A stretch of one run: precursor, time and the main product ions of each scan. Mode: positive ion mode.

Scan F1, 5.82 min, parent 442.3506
strong (>30%): 442.3536
medium (5-30%): 221.1484 304.1232 333.1923 336.3312 362.1017 369.2186 384.2374 389.2787 394.9065 422.0549 439.0857 439.2401 439.7408 439.7700 440.3527

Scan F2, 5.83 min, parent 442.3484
strong (>30%): 119.0949 269.1494 285.1549 303.1904 304.9013 316.1804 338.1589 381.2938 385.1627 397.2754 402.2576 439.2496 439.7635 440.2567 440.3588 440.7473
medium (5-30%): 338.1223 385.2369 439.5281 439.7326

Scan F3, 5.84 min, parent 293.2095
strong (>30%): 291.1896 293.2063
medium (5-30%): 79.0306 96.0885 107.0855 137.8938 141.0741 152.1186 158.9725 165.9424 195.1403 219.1749 233.7725 248.2341 250.1444 252.2010 258.0982 273.1849 273.2136 276.2055 277.2186 278.1307

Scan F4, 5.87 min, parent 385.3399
strong (>30%): 323.3123 385.3418
medium (5-30%): 129.0967 144.0970 166.0475 214.1836 216.7897 225.2070 297.6845 319.2169 322.3054 327.2572 328.1976 328.2589 343.1287 345.1270 363.8991 366.2950 374.0800 378.0593 383.2159 383.2899

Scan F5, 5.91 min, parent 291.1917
strong (>30%): 91.9395 105.0745 122.1286 126.0327 141.8622 142.9786 175.1398 231.2109 234.2015 248.2401 273.2264 289.1477 289.2256

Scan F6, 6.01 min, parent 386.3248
strong (>30%): 82.9494 102.0607 115.0550 129.0695 143.1310 148.0709 162.1188 181.8914 184.8994 195.0929 244.1898 261.1157 273.1476 284.6877 289.1547 292.9338 312.2606 327.2575 331.6971 349.1273 384.2954 384.7915

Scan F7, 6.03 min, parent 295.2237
strong (>30%): 293.2053 295.2211
medium (5-30%): 105.0317 111.0827 121.0687 235.1682 237.2145 249.9365 253.0835 255.2220 275.1942 277.2053 279.2336 281.2427 293.1042 293.1689
weak (<5%): 219.2052

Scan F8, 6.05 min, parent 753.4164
strong (>30%): 132.9834 305.1549 344.2245 355.1482 364.1610 389.1294 397.2037 440.2249 491.1134 543.8094 590.5305 592.1519 592.8592 593.3580 673.0298 687.4128 720.3716 724.9304 749.7353 749.8170 751.3056 753.4271

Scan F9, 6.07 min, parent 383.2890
strong (>30%): 130.0495 131.0556 237.2291 315.1902
medium (5-30%): 126.9147 128.8684 129.0653 147.0852 158.0757 220.2053 238.2211 254.2564 320.2597 327.2536 337.1677 337.2728 363.2388 365.2710 365.3205 366.2558 367.2784 381.4102

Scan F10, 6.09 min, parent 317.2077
strong (>30%): 299.1954 300.1971 301.2170 315.1914 317.2030
medium (5-30%): 121.0994 151.1065 154.1382 158.9642 204.0448 226.1579 250.9509 252.0683 257.1559 273.1412 273.1972 298.2962 301.3738 302.2229 314.8018 315.1444 315.3423

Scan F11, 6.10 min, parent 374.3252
strong (>30%): 92.0064 96.0670 162.1772 209.0533 249.2827 253.2135 264.2028 308.1525 339.1882 354.3421 358.7881 372.2974 374.3250
medium (5-30%): 123.0786 131.0512 135.0503 263.1556 273.2399 285.1415 335.1572 336.8463 372.3592

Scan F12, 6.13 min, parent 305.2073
strong (>30%): 115.1084 203.1405 253.8471 305.2074
medium (5-30%): 173.0862 208.1419 219.1816 238.0797 267.1944 282.1513 285.2892 287.1951 303.2198

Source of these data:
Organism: Homo sapiens
MS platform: maXis
Preparation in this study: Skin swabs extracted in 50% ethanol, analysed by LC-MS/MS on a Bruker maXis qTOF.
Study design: Skin swab samples were collected from 17 facial spots of one volunteer every day for 10 days to map the skin surface chemistry over time. Beauty products used by the subject were also analysed to relate skin molecules to product exposure.
Time: day 10
Material: facial skin swab
Project: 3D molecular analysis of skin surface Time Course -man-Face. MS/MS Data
